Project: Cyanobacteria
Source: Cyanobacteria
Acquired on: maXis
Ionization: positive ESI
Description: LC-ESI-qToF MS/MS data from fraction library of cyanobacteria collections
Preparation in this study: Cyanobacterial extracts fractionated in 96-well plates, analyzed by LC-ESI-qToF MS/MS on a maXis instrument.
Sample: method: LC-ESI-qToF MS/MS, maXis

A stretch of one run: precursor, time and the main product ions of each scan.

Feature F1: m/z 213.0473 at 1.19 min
89.9786;6
97.9940;15
101.0082;8
102.9290;6
105.0656;5
107.0015;6
116.0041;44
116.9694;7
119.0786;6
125.9807;6
134.9751;8
137.0016;100
137.9976;13
146.0054;92
147.0054;14
151.0026;6
169.1378;8
176.0075;28
177.0055;7
177.1488;10
194.9889;7
195.1362;6

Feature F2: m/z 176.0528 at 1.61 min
50.9103;7
89.9805;8
97.9942;55
101.0030;59
106.9988;100
107.9951;7
116.0048;74
118.0008;18
125.0093;8
126.0099;8
129.9987;9
134.9405;8
134.9775;8
137.0018;78
138.0038;7
138.9617;8
138.9966;7
140.0098;7
141.8640;8
146.0068;95
146.9833;9
147.0052;8
148.0066;9
150.0165;8
156.9726;9
158.0789;8
168.9258;8
169.1121;8

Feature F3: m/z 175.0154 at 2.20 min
54.9321;7
97.9942;52
99.9853;10
100.0751;7
101.0722;7
105.9219;8
106.9987;100
107.9981;7
116.0047;75
117.0009;23
125.0110;16
128.9491;7
129.9888;7
131.9250;7
137.0019;30
137.0402;7
137.9966;7
144.9854;9
146.0062;94
146.0944;14
147.0024;16
147.9760;9
148.0029;16
148.0561;8
155.9794;7
156.9621;12
158.0024;7
173.0756;11

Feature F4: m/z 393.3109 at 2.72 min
112.9184;41
126.9631;39
137.0589;41
143.8927;35
167.1050;36
185.1123;100
202.0364;42
218.0610;41
267.0590;38
267.1598;51
275.0551;49
282.0886;35
283.0786;42
286.0457;46
292.1861;52
292.2643;38
308.9037;45
313.0370;37
315.0715;44
319.2243;42
324.3031;38
326.2157;35
329.1151;45
349.0183;36
351.7558;49
353.6615;54
391.2133;56
391.4039;37

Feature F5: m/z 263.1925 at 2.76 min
102.9310;7
135.0537;9
135.9802;5
152.9969;6
154.9473;5
157.0946;6
162.9743;5
166.9557;7
175.0339;6
179.9324;10
184.0282;7
185.1146;100
186.1149;7
189.1021;6
191.0718;8
193.0958;6
194.0509;6
195.0972;7
204.0564;6
204.1232;5
217.9699;6
219.9572;7
229.0797;7
229.1219;6
233.0539;6
234.1365;8
247.0826;7
261.1287;15

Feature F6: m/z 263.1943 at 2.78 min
123.0170;5
139.0766;5
143.9977;6
162.0637;6
175.0787;6
180.9427;6
182.0497;7
184.0634;7
184.9661;5
185.1139;100
185.9605;7
186.0850;14
186.1168;12
187.9356;5
188.0898;7
189.1021;5
191.1005;6
191.9501;5
198.9626;5
206.9129;5
219.0523;5
219.1053;5
219.9543;7
221.1984;6
223.0132;6
229.0777;5
245.1131;6
261.1261;15

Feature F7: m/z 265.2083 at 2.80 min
110.0509;6
122.0535;6
138.0953;5
148.9850;6
152.9454;5
164.1119;5
165.0691;5
173.0968;5
176.0042;5
184.0725;7
185.1141;100
185.8685;5
186.0885;9
186.1168;24
219.0466;5
219.0967;5
223.0936;5
224.8923;5
233.1089;6
235.0602;10
236.0405;5
240.1021;5
250.0662;6
250.1102;5
263.0198;5
263.0619;5
263.1216;5
263.1447;6

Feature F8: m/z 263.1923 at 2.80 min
51.9993;4
95.9325;6
120.9383;4
134.0430;5
138.9875;4
149.0992;5
161.0952;4
178.0187;4
181.0794;6
185.1143;100
186.0880;5
186.1169;11
187.0286;6
187.1184;5
191.0390;4
194.0013;5
201.9913;5
204.0609;5
204.9857;5
206.9160;4
207.0362;6
227.9881;4
235.0694;4
236.0068;4
240.1144;4
247.1454;6
252.0650;5
261.1299;21

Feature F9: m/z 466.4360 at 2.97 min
158.0887;6
197.1368;8
209.1303;10
211.1456;8
227.1751;10
228.1470;6
231.1199;5
253.0954;5
254.1284;6
265.2118;6
287.0997;6
319.2392;6
337.2542;21
338.2582;10
339.2956;6
362.0811;6
387.1951;6
399.6659;6
412.2838;100
413.2837;42
414.2901;8
419.1745;5
430.2959;58
431.2952;24
432.2997;7
448.3048;19
449.3134;9
452.1815;7

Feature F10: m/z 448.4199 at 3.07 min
131.0876;19
139.0366;20
157.1021;19
158.0762;23
175.1418;21
191.9556;19
209.0218;21
236.1380;19
273.1081;20
301.1785;26
312.0694;19
340.1466;19
351.0656;23
356.6686;21
368.1262;19
373.2365;19
378.7458;19
384.9590;19
408.2117;19
411.3239;32
412.2853;100
413.2821;23
422.6894;24
430.2865;20
431.2993;31
445.2618;25
446.3309;23
446.7789;22

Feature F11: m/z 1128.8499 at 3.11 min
150.0913;27
151.0942;14
168.1035;21
195.1089;12
215.1179;19
224.1437;9
241.1559;14
243.1118;44
295.1696;15
306.1441;11
326.1440;25
338.1607;11
390.1727;12
408.2118;44
409.2138;17
410.2138;9
420.1929;52
421.1938;20
503.2276;9
515.6848;10
574.2848;10
869.4518;10
909.7305;9
1110.5505;100
1111.5493;45
1112.5603;18
1124.4823;10
1126.5397;31

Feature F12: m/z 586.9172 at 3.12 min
150.0901;62
208.0922;13
257.1286;12
306.1330;13
308.1226;13
344.1254;16
362.1068;18
367.6686;13
392.0696;13
427.1202;12
432.6598;17
474.1997;12
491.2054;28
491.7045;14
504.2679;13
505.2203;33
505.7196;20
506.2134;28
508.2201;14
528.1489;15
554.3144;13
565.2405;13
576.3129;16
578.2606;14
583.7582;100
584.2563;74
584.7587;44
585.2574;17

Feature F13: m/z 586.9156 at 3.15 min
151.0944;10
168.1076;10
238.0775;10
264.1439;11
280.1104;12
290.1490;10
306.8823;11
307.1263;10
311.1354;11
325.1924;13
356.0942;11
380.1544;19
380.6644;11
389.1870;14
428.1314;11
447.2031;11
447.6871;11
491.2074;33
560.5527;10
565.7040;11
575.7273;11
575.8168;19
583.7609;100
584.1475;12
584.2578;63
584.7574;41
585.2625;16
585.2952;12

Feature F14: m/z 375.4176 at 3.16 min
109.0678;7
125.0579;9
132.0988;6
154.1163;7
156.1012;6
159.0786;6
167.0304;6
218.1580;6
221.1156;8
227.2033;5
239.1502;6
259.1841;7
267.2379;7
270.2432;100
271.2483;16
272.2462;5
285.0673;6
293.7664;6
297.2483;6
309.0331;6
312.7589;7
319.1604;6
321.1541;7
326.1511;7
332.0780;7
336.9873;6
373.1122;8
373.1717;7

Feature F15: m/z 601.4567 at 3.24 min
112.8930;50
150.0887;89
168.1044;61
184.0877;49
195.0834;55
206.9157;50
215.1298;48
217.1189;50
225.1457;62
242.2091;48
261.2221;50
265.0695;51
267.0687;48
281.1436;50
384.2021;52
395.1880;48
446.6898;53
467.2475;65
500.1743;58
505.2332;51
513.2509;76
520.9849;63
526.2453;51
531.0241;62
540.2708;52
558.2936;64
585.3309;55
599.2898;100

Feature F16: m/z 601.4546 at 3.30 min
97.1032;10
150.0919;17
196.0934;9
222.1077;9
263.1260;9
283.1053;9
327.1650;11
395.1641;9
418.2097;10
419.1502;9
421.1364;10
479.1975;14
483.2372;11
495.2779;9
497.2529;14
505.2168;17
513.2488;11
517.2447;10
526.2567;39
529.3242;9
541.2736;10
550.2504;10
557.3066;9
559.7424;10
598.2736;14
598.7780;10
599.2858;100
599.7540;13

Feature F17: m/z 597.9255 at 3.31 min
142.1579;82
163.0403;66
216.9253;78
269.1570;75
270.0194;82
276.0656;100
283.8993;78
299.0793;82
344.1351;75
356.1465;81
364.6528;72
380.6612;76
393.6612;88
420.1529;66
420.1896;79
447.1791;66
471.7112;87
480.6771;74
482.2095;69
500.2987;66
505.2195;93
526.2538;99
542.7385;76
569.3060;74
581.6683;74
587.2144;74
593.4507;87
594.2944;78

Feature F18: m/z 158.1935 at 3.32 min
97.9973;27
98.9926;34
102.0913;73
106.9990;84
107.9973;33
108.9950;28
115.0533;26
116.0050;100
116.9778;22
117.9828;31
118.0022;27
122.9486;25
123.0346;30
125.0078;32
127.0370;28
127.9829;28
133.0265;22
134.9751;45
136.0637;23
137.0028;27
137.0612;22
137.9993;24
138.9968;26
139.0484;38
140.9978;24
141.9563;22
143.9762;23
146.0040;35

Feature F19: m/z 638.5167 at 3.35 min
109.1011;59
111.0424;69
168.1071;86
168.9776;66
213.0861;58
220.0873;58
226.9592;59
231.0779;72
256.1118;68
279.1755;66
282.1990;65
315.1211;63
321.2112;63
325.0238;69
358.9649;61
364.2088;58
485.2163;58
487.1159;68
489.5606;61
501.5683;82
502.2191;62
523.2311;63
558.3597;70
594.3281;100
617.2814;68
621.4756;63
632.2659;80
636.3812;61

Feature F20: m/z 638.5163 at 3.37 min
113.0242;76
231.1353;64
237.1360;63
241.1205;63
243.2322;75
249.1482;69
288.1293;60
304.8502;63
330.1086;81
342.7242;72
368.0617;60
453.2151;75
454.1347;75
473.0262;79
499.2049;77
516.1959;91
544.9384;80
562.1793;99
576.9135;63
579.2432;76
591.1221;76
612.2839;100
617.2172;68
628.2698;63
630.1763;69
632.2623;83
635.2717;69
636.0590;97

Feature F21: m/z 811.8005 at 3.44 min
201.0901;80
217.0925;86
225.0891;83
311.1179;65
333.1667;82
337.2284;73
353.1678;65
363.0401;67
377.0636;65
379.2381;73
440.2249;77
444.1410;86
447.1485;64
535.2740;70
538.6674;64
586.2509;70
588.2278;100
646.8124;70
656.2742;79
657.2634;68
678.6032;73
696.8866;65
718.0706;76
746.2652;68
764.4585;74
772.0084;68
776.9088;74
810.1925;73

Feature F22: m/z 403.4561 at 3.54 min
97.0641;7
131.0838;7
137.0962;7
173.0888;6
175.0972;6
197.7885;7
232.1467;8
238.1297;7
239.0671;8
253.1685;7
281.7112;6
283.9196;6
285.1312;7
287.1705;6
298.2731;100
299.2773;21
299.3239;7
302.0150;6
304.1036;6
318.1410;6
335.1927;9
364.1669;7
367.2990;8
371.7502;6
377.2297;9
385.0803;7
385.3023;9
401.1665;8

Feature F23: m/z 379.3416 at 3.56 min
117.0855;81
135.0052;67
137.0613;67
142.1248;72
158.8578;85
207.0991;75
215.1445;69
220.9372;72
253.1401;100
273.1939;82
282.1288;81
288.0995;67
299.1691;78
302.9771;88
305.0865;67
332.1942;75
333.2685;79
336.1296;81
339.1642;91
342.1314;73
343.1443;72
345.2964;69
347.1809;73
347.9710;69
355.7715;76
377.1957;69
377.2272;78
379.3428;75

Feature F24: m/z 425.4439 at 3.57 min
132.0554;55
136.9682;62
141.1138;49
154.0818;53
178.1541;65
184.1688;54
185.1151;64
192.9440;57
201.1014;51
228.1323;65
255.1479;70
271.0768;73
288.9229;68
317.1376;55
329.1802;78
329.3932;50
339.1385;53
347.1772;70
348.3200;58
365.1929;55
367.3711;57
367.8365;69
368.3839;69
373.1139;65
379.7033;62
408.3368;50
423.2122;100
423.4101;53

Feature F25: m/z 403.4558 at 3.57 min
120.0101;4
155.1085;5
157.0973;5
172.9397;5
175.1078;5
194.0123;6
226.1771;5
228.0421;5
239.1810;5
242.1349;5
243.1081;8
265.9645;5
285.1951;5
290.1390;5
291.2007;7
298.2741;100
299.2761;21
299.3274;5
300.2787;5
308.1454;5
321.2508;6
341.2634;5
364.3949;5
371.2253;5
384.1205;5
388.2182;5
393.7892;5
401.0599;5

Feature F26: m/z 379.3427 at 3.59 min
107.0863;78
148.0781;58
161.1306;62
195.1447;83
217.0839;77
231.0871;67
249.1420;61
263.1426;71
264.9252;59
273.1188;67
282.1490;70
298.3129;58
301.0892;75
303.1296;68
309.1523;59
313.1323;64
314.1859;59
321.0626;67
331.1145;70
335.4042;72
337.1410;71
340.1471;81
346.2845;59
347.2070;64
351.2264;93
363.2106;59
377.1924;100
377.2609;71

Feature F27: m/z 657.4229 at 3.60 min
133.9831;36
178.0506;30
178.9012;29
319.0327;32
334.1628;30
385.2368;32
416.1296;40
423.0829;33
461.1752;34
494.5261;30
502.0188;35
512.2360;34
513.2303;32
525.2136;100
539.2277;53
539.2683;31
540.2415;53
553.1769;30
555.0410;41
555.5521;34
570.2493;37
585.2064;37
590.6242;38
595.2587;32
597.2657;49
600.6469;34
622.3989;30
655.3924;31

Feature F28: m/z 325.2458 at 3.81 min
101.0102;59
108.0416;45
133.1000;50
135.1277;57
137.0926;52
144.1051;68
162.9769;47
207.0789;51
207.2135;53
220.8760;47
225.1487;52
227.1205;47
245.1100;47
249.1794;51
255.1665;51
258.9663;48
259.1072;56
275.1995;50
277.1014;45
277.2119;45
286.3082;46
287.7645;50
292.0602;48
300.0919;62
316.1495;50
322.8463;53
323.1861;54
325.2412;100

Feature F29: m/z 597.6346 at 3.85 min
171.1987;8
195.1806;10
203.0557;10
203.0784;10
269.2288;8
297.0800;8
308.1557;9
309.2044;9
310.1989;11
310.2350;100
311.2370;38
312.2311;14
349.1260;10
375.2227;8
390.1372;8
406.1360;8
420.6711;11
422.9963;10
426.1286;9
428.2835;8
446.9126;9
512.2610;8
528.4935;16
532.7448;8
559.2153;8
578.2663;9
578.3763;8
583.7241;10

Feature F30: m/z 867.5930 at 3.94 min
104.8943;6
140.8845;7
185.1312;6
217.0925;5
227.1834;6
318.1476;6
392.1757;6
453.1653;100
454.1174;6
454.1654;39
455.1609;30
467.0901;6
469.1565;6
477.0764;6
547.2955;7
577.0899;6
592.3559;6
593.1116;5
617.9733;5
629.5617;6
639.3445;5
650.4709;5
667.7053;6
683.5046;7
716.2219;5
788.0063;5
789.3250;5
864.1891;5

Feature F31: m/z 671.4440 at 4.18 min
170.1936;9
217.1102;8
327.1400;8
505.2272;9
507.1359;9
524.2145;8
525.2496;49
526.2586;28
527.2513;14
535.2298;15
539.2662;21
551.2381;10
552.2433;17
553.2441;100
554.2499;53
555.2448;11
567.2242;8
567.2640;10
568.2471;9
569.2335;18
570.2449;10
584.2620;59
585.2651;22
586.2664;10
597.2373;26
598.2433;24
611.2512;18
612.2538;10

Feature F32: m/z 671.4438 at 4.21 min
332.2233;10
455.5522;13
490.7149;10
505.0458;10
505.2182;12
510.8755;10
524.2443;19
525.2486;92
526.2543;28
527.3400;10
535.2292;36
540.2808;23
547.9106;11
552.2416;12
553.2436;100
554.2440;58
569.2281;11
580.2351;11
581.2372;13
583.2632;18
584.2651;49
585.2688;43
595.2427;12
597.2394;24
611.2511;18
624.2517;11
650.3446;12
669.2575;15

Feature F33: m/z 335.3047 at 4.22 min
196.0992;10
197.9812;8
202.0818;6
209.0811;8
216.0757;9
224.0934;18
230.0914;13
231.1005;19
238.1063;13
239.1129;13
244.1020;8
245.0959;8
249.1294;6
253.1129;8
259.1170;13
263.1225;8
268.1201;100
269.1202;13
270.1172;6
275.1276;20
284.1328;40
288.1158;9
290.1151;11
291.1416;37
297.1220;7
312.1190;6
320.1233;9

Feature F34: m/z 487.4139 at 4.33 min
135.0005;67
151.0735;68
168.0657;81
211.2081;68
235.2339;71
238.0437;65
239.1532;65
240.1265;65
268.9678;65
277.1048;65
292.1180;71
299.1139;73
333.0576;79
339.9156;87
347.1251;70
366.8943;79
373.1290;71
373.1944;81
387.1915;78
395.1366;90
401.6616;73
412.1287;71
419.1667;100
422.3134;79
437.6902;81
468.3596;67
478.2810;73
485.8035;73

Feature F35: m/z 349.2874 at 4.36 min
146.0319;63
156.8977;56
158.9605;55
204.0550;72
214.0891;65
214.9109;56
230.8811;59
241.1821;83
251.1195;100
270.8276;63
270.9259;55
272.3064;65
279.9571;62
284.8723;56
288.2506;58
289.0484;58
289.1702;67
293.2106;55
299.2136;62
300.8575;62
303.1847;63
305.9398;73
308.1382;63
319.1815;59
325.1186;67
333.2064;64
346.9471;63
347.2489;91

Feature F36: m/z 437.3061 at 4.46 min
185.1204;75
203.0331;90
206.9387;75
218.9286;90
232.1224;84
272.1227;85
279.2319;72
279.9472;77
296.0967;79
297.0424;80
300.9267;74
316.2592;77
321.2182;75
323.2755;75
326.2193;72
339.1860;74
343.1846;80
344.0653;82
344.2987;90
367.2069;77
368.1035;85
390.7625;100
396.1458;88
401.0916;82
407.8257;80
411.0066;84
433.2557;82
435.1805;77

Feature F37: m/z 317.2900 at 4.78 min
106.0428;18
119.0865;20
139.0399;20
149.0141;19
150.1018;19
161.1314;76
187.1047;19
189.1260;18
200.8645;18
207.1105;17
209.1185;17
221.1176;22
226.1771;17
231.1263;17
232.1277;20
240.9882;40
247.1328;19
247.1547;19
257.1892;18
273.1380;18
276.1254;20
276.9492;21
277.2142;28
285.2085;18
299.1954;100
300.2024;27
315.1950;96
315.2213;50

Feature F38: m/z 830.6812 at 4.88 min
174.9392;69
213.1266;66
218.9963;88
226.9466;78
244.0955;65
269.9640;75
312.2172;65
313.1742;68
396.1893;69
398.2077;80
442.2852;68
452.2142;89
455.9977;66
510.9335;68
522.8759;66
575.1765;69
622.8252;71
629.2772;65
637.0475;71
646.3410;69
647.3791;78
683.8793;69
692.3573;66
708.3416;94
714.3802;100
731.4001;74
732.7543;91
830.6714;75

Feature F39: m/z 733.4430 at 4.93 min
146.0921;41
217.1014;38
416.0726;47
440.0622;41
455.1020;39
525.2489;41
553.2408;53
554.2511;62
566.1207;34
583.2443;34
587.2424;51
590.2662;33
597.2156;36
601.2027;34
604.6862;38
632.4310;40
646.2416;100
646.3674;39
647.2515;93
653.7639;33
660.2178;36
662.2721;34
665.2709;33
685.1274;34
700.0051;36
717.4050;33
731.4142;42
731.4734;41

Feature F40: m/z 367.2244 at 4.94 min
141.0027;18
151.1103;17
221.1098;18
222.1169;18
236.0922;39
238.1116;32
243.1013;100
244.0998;35
245.1101;30
250.1112;53
251.0887;18
251.1113;68
258.1174;26
261.1336;17
266.1158;23
267.0759;20
267.1295;25
275.1278;17
278.8266;17
289.1213;42
299.1128;88
301.1133;17
315.1249;38
322.1335;55
324.1313;21
331.1390;23
337.1271;26
351.1147;52

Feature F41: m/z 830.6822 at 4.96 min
190.9482;31
228.0993;33
289.1299;29
299.2862;29
331.1217;33
380.8441;35
413.2365;31
438.2360;30
452.2124;86
453.2126;43
508.2300;54
633.1970;31
636.6664;34
646.3541;56
647.3480;62
674.7734;29
708.3618;63
709.4017;40
713.3840;88
724.3714;38
731.3986;100
732.0226;33
732.4093;37
772.8326;31
790.4777;31
818.5764;33
827.5040;31
828.9644;52

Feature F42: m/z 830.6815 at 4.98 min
120.0058;44
249.8775;41
259.1043;50
265.1443;41
288.1611;49
288.1970;42
373.1679;41
399.2094;46
438.2861;44
452.2154;60
453.2238;63
470.2246;61
491.8749;43
493.1334;43
587.8568;46
646.3435;92
647.3484;43
693.3529;43
708.3574;77
713.3889;76
715.4456;43
716.7980;42
731.3969;100
732.4019;48
733.4448;46
737.3346;51
782.3539;45
789.2255;43

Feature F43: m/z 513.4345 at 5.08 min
156.0304;54
185.0449;40
205.1312;46
223.1651;38
226.2491;74
344.2254;36
352.2454;37
355.7043;39
357.8541;42
368.1499;46
369.1405;38
413.1888;40
432.2026;80
433.2080;90
445.1983;37
447.1508;45
450.2211;60
465.1602;69
469.5065;38
470.1986;46
474.2172;100
497.2115;37
510.4533;41
510.6691;43
510.9635;38
511.2258;42
511.4652;44
511.8568;42

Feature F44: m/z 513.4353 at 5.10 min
141.0903;31
211.9919;60
216.9844;30
224.1173;34
229.2127;31
259.1524;30
270.0952;36
290.0105;33
315.2238;33
316.8686;33
387.1529;31
390.9047;31
428.1896;32
432.2139;100
433.2061;33
447.1574;32
450.2198;39
456.2025;34
458.2063;32
466.1732;40
469.8341;34
473.7107;37
474.2170;66
492.2214;50
493.3414;33
493.5888;33
496.5731;38
511.4696;41

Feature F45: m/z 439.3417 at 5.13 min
134.0937;46
137.1313;32
145.0479;32
156.0336;62
158.0276;35
170.0787;32
206.1296;33
210.1166;35
216.9960;34
228.1504;32
264.8949;41
266.1269;35
268.2604;38
286.2243;46
301.1065;39
302.0221;41
304.8885;43
305.2048;32
351.3084;40
355.2239;41
357.1441;100
358.8934;35
374.8648;38
401.1756;38
436.2708;83
436.8210;34
437.1891;62
437.2807;35

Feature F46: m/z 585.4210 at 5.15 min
229.1042;48
235.0084;44
266.1432;58
283.1660;49
288.9199;44
321.1686;45
350.1645;56
354.2571;48
402.7594;48
406.1968;56
414.2769;49
427.1454;46
466.2372;45
474.2337;88
484.5112;49
488.1444;57
496.0273;59
503.3465;79
507.1702;48
512.2363;45
514.3070;53
525.2480;100
540.2484;44
543.1937;47
550.2886;44
561.3214;57
583.2945;66
583.5116;49

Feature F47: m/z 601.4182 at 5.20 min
169.0526;36
176.0199;34
191.1434;36
208.9702;35
211.2052;32
240.1605;45
270.9867;71
271.9968;36
326.8774;37
357.1392;50
362.9226;32
367.2071;32
371.1769;34
401.1395;32
451.8098;35
453.2256;34
486.7734;37
496.9003;42
523.0535;36
555.2328;46
565.7514;35
569.7766;33
582.1824;42
584.8691;40
588.7636;43
595.1683;33
599.2802;100
599.4153;34

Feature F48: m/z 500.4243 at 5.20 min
147.0749;66
155.0961;86
165.0895;73
177.1171;91
203.9585;84
215.0336;64
226.9467;84
239.9756;80
250.7367;68
278.1259;70
282.9850;70
285.1783;75
286.0794;87
306.9242;75
321.2397;89
323.8877;73
339.2997;70
364.3644;93
378.2275;84
402.4437;96
433.7406;70
443.1060;68
480.1367;68
489.2964;100
490.2828;73
497.2907;87
497.8165;79
498.3069;70

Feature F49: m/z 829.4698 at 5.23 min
354.2495;12
463.1447;26
466.1494;17
470.2411;17
491.1361;19
492.1362;20
494.1451;16
531.1308;25
534.1451;13
567.1739;17
575.1594;29
578.1617;12
593.1647;12
663.2118;26
681.2233;18
682.2132;14
683.2115;16
692.2298;17
708.2088;20
709.2178;26
710.2162;27
713.3905;15
719.1891;17
737.2111;100
738.2200;48
739.2047;40
740.2055;17
741.2209;16

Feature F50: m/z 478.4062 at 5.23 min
109.0949;44
135.0700;48
149.0944;44
165.0895;46
177.1095;61
221.1395;67
271.1454;47
297.1765;45
299.6856;62
319.7083;53
339.2926;56
341.2893;46
352.1294;46
359.1837;54
369.1467;60
401.1039;45
409.9025;47
411.7293;60
422.2402;44
423.1729;44
432.7593;45
443.7514;48
450.4070;69
467.7970;49
475.2751;47
475.7636;100
476.3052;49
476.8172;54

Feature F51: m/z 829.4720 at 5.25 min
465.1402;6
491.1355;21
492.1443;10
493.1366;12
494.1348;9
519.1730;5
521.1750;6
531.1323;10
533.1381;6
547.1629;8
575.1593;7
593.1664;6
595.1766;6
646.3474;7
681.2210;9
684.2208;6
691.2013;5
709.2145;49
710.2142;14
711.2171;15
712.2239;6
713.2173;7
714.3991;6
737.2116;100
738.2137;57
739.2079;59
740.2057;24
741.2081;22
